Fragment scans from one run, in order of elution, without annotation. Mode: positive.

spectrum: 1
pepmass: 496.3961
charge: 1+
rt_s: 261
mzs: [411.321, 410.328, 409.325, 279.101, 205.066, 105.073, 104.107, 87.048, 57.068]
intensities: [453, 4963, 10000, 699, 416, 692, 1059, 919, 409]

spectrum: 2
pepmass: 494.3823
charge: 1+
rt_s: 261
mzs: [410.332, 409.328, 408.315, 407.314, 393.335]
intensities: [1277, 10000, 779, 1816, 847]

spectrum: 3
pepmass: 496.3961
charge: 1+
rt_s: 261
mzs: [411.332, 410.332, 409.324, 408.301, 394.337, 393.337, 311.236, 124.997, 104.107, 87.039]
intensities: [3391, 6113, 10000, 446, 948, 999, 811, 2031, 622, 973]

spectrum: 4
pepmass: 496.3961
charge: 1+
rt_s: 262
mzs: [411.338, 410.329, 409.331, 393.338, 202.113, 184.076, 111.080, 104.107, 57.031]
intensities: [581, 1964, 10000, 476, 559, 1405, 648, 740, 1102]

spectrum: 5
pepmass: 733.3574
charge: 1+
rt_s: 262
mzs: [733.354, 679.521, 678.300, 677.315, 677.290, 632.249, 621.234, 611.307, 607.365, 464.357, 458.321, 409.179, 373.267, 308.102, 124.079, 123.044, 115.095, 59.050]
intensities: [10000, 177, 1005, 414, 962, 179, 523, 180, 192, 275, 365, 1003, 185, 237, 324, 295, 242, 376]

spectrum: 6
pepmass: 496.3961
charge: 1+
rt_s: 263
mzs: [423.377, 411.340, 410.335, 409.327, 393.338, 379.175, 125.004, 104.104, 87.041]
intensities: [495, 1289, 2710, 10000, 618, 464, 897, 632, 1131]

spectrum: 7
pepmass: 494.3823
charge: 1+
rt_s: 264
mzs: [410.330, 409.327, 408.312, 407.315, 393.329, 124.997]
intensities: [2047, 10000, 742, 1833, 930, 568]

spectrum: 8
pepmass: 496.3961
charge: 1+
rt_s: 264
mzs: [450.337, 422.353, 410.329, 409.327, 394.324, 393.328, 335.226, 184.066, 170.973, 141.068, 85.097, 62.981, 60.082]
intensities: [687, 1124, 2515, 10000, 515, 527, 479, 1028, 519, 437, 469, 3481, 1002]

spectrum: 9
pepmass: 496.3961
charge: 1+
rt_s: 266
mzs: [422.354, 411.333, 410.464, 410.334, 409.328, 394.349, 393.331, 187.107, 100.110]
intensities: [662, 415, 617, 4578, 10000, 815, 1026, 1191, 618]

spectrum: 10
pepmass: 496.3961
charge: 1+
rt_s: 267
mzs: [422.361, 411.334, 410.334, 409.327, 399.250, 393.338, 104.105, 87.041]
intensities: [603, 914, 5020, 10000, 403, 693, 1194, 1038]

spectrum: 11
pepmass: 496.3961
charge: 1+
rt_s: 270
mzs: [423.377, 411.347, 410.329, 409.328, 393.335, 298.257, 213.161, 184.073, 161.096, 87.050, 59.050]
intensities: [1075, 527, 5562, 10000, 484, 487, 519, 763, 729, 408, 1089]

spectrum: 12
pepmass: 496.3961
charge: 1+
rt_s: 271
mzs: [422.358, 411.330, 410.332, 409.328, 329.150, 87.043, 72.080]
intensities: [672, 939, 1846, 10000, 443, 1908, 475]

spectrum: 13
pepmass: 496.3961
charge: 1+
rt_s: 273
mzs: [411.330, 410.329, 410.177, 409.325, 406.237, 393.325, 337.167, 296.156, 290.192, 95.089, 87.044, 84.015, 59.047]
intensities: [1451, 4497, 551, 10000, 663, 1302, 481, 545, 1257, 425, 2786, 1231, 1159]

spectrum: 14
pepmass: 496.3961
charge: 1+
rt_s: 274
mzs: [411.330, 410.331, 409.335, 393.331, 185.885, 117.089, 104.112, 93.068, 87.043, 86.101]
intensities: [556, 4084, 10000, 1158, 522, 741, 710, 811, 1475, 823]

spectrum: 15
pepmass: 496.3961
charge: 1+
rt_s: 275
mzs: [422.355, 411.410, 411.333, 410.334, 409.326, 393.331, 241.972, 184.070, 124.996, 87.045]
intensities: [400, 479, 1022, 2299, 10000, 610, 740, 687, 604, 583]

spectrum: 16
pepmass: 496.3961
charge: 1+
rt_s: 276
mzs: [411.326, 410.334, 409.328, 393.343, 370.265, 209.095, 176.065, 104.110, 87.042, 85.105, 84.078, 71.070]
intensities: [862, 4817, 10000, 1625, 417, 739, 471, 534, 499, 652, 703, 704]

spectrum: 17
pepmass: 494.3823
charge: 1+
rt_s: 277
mzs: [410.328, 409.326, 408.311, 407.313, 393.331]
intensities: [2786, 10000, 1060, 2476, 445]

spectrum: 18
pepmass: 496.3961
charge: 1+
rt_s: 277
mzs: [411.343, 411.025, 410.337, 409.331, 393.335, 345.228, 273.219, 236.143, 184.074, 109.062, 87.044, 64.997]
intensities: [919, 490, 2310, 10000, 974, 706, 499, 802, 426, 1208, 3496, 508]

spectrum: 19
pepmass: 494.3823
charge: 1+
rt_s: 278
mzs: [410.332, 409.327, 408.317, 407.312, 393.338, 82.073]
intensities: [2372, 10000, 841, 2421, 629, 494]

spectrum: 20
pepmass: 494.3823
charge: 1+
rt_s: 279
mzs: [410.335, 409.326, 408.315, 407.311, 393.334, 104.106, 87.046]
intensities: [1774, 10000, 932, 4492, 1041, 456, 422]

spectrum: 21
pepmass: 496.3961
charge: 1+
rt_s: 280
mzs: [425.322, 422.361, 411.334, 410.339, 409.330, 394.331, 185.075, 109.099, 87.044, 59.051]
intensities: [782, 812, 1119, 3228, 10000, 1510, 1418, 2172, 676, 656]

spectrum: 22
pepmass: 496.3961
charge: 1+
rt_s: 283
mzs: [422.360, 411.333, 410.333, 409.330, 253.168, 155.044, 88.052, 87.044, 86.096, 83.089, 59.047, 57.073]
intensities: [1052, 945, 4531, 10000, 608, 511, 600, 847, 480, 543, 632, 592]

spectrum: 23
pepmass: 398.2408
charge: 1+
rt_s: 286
mzs: [398.245, 382.211, 342.151, 313.172, 311.186, 283.172, 254.089, 210.150, 169.148, 161.133, 81.089, 73.035, 69.032]
intensities: [10000, 263, 670, 1315, 448, 639, 875, 252, 1248, 848, 710, 183, 877]

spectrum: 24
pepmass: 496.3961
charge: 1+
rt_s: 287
mzs: [410.344, 409.326, 408.309, 394.338, 392.317, 232.081, 145.095, 129.072, 87.043, 85.103, 59.047]
intensities: [1813, 10000, 547, 967, 603, 709, 1099, 644, 1947, 400, 1841]

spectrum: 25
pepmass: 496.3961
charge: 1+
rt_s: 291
mzs: [438.333, 411.326, 410.333, 409.331, 408.037, 396.373, 393.332, 203.061, 196.167, 195.119, 112.040, 107.090, 87.046, 59.050]
intensities: [837, 847, 2791, 10000, 760, 1075, 947, 539, 425, 834, 422, 616, 5884, 1174]

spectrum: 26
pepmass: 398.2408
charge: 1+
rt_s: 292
mzs: [398.242, 383.228, 355.236, 313.192, 257.200, 183.115, 157.061, 131.088]
intensities: [10000, 131, 643, 610, 1237, 1548, 435, 228]

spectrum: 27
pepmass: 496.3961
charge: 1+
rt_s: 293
mzs: [422.367, 411.354, 411.337, 410.333, 409.968, 409.327, 394.332, 393.341, 364.250, 275.241, 261.069, 233.131, 126.130, 88.079, 87.048, 70.068, 59.049]
intensities: [559, 1665, 1755, 5381, 675, 10000, 401, 1697, 938, 1698, 1133, 1238, 2036, 925, 2205, 1044, 4377]

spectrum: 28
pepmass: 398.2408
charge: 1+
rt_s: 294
mzs: [398.241, 382.226, 382.203, 372.213, 354.221, 338.283, 314.166, 215.159, 165.008, 159.075, 150.100, 138.089, 135.077, 133.093, 125.079, 91.053]
intensities: [10000, 766, 1001, 840, 365, 335, 357, 200, 2546, 278, 301, 368, 1394, 450, 865, 693]

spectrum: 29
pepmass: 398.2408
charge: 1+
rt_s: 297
mzs: [398.239, 383.212, 354.227, 315.172, 282.173, 248.964, 204.103, 138.095, 124.110, 123.113, 73.033]
intensities: [10000, 257, 992, 727, 2048, 991, 280, 147, 1918, 919, 2308]

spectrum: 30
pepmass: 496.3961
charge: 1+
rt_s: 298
mzs: [472.337, 455.269, 454.310, 437.322, 411.362, 410.332, 409.328, 301.120, 217.118, 160.038, 154.092, 66.067, 62.980, 59.049]
intensities: [1567, 1255, 1747, 991, 1575, 3035, 10000, 649, 2898, 2717, 559, 884, 1907, 3748]

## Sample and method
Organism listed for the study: Marine sponges, algae and tunicates
Study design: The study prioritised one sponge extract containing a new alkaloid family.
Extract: n-BuOH partition of EtOH extract
Material: marine sponge n-BuOH extract
Method: UPLC-QTOF MS/MS, Agilent 6545
Data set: Marine Specimens Lab
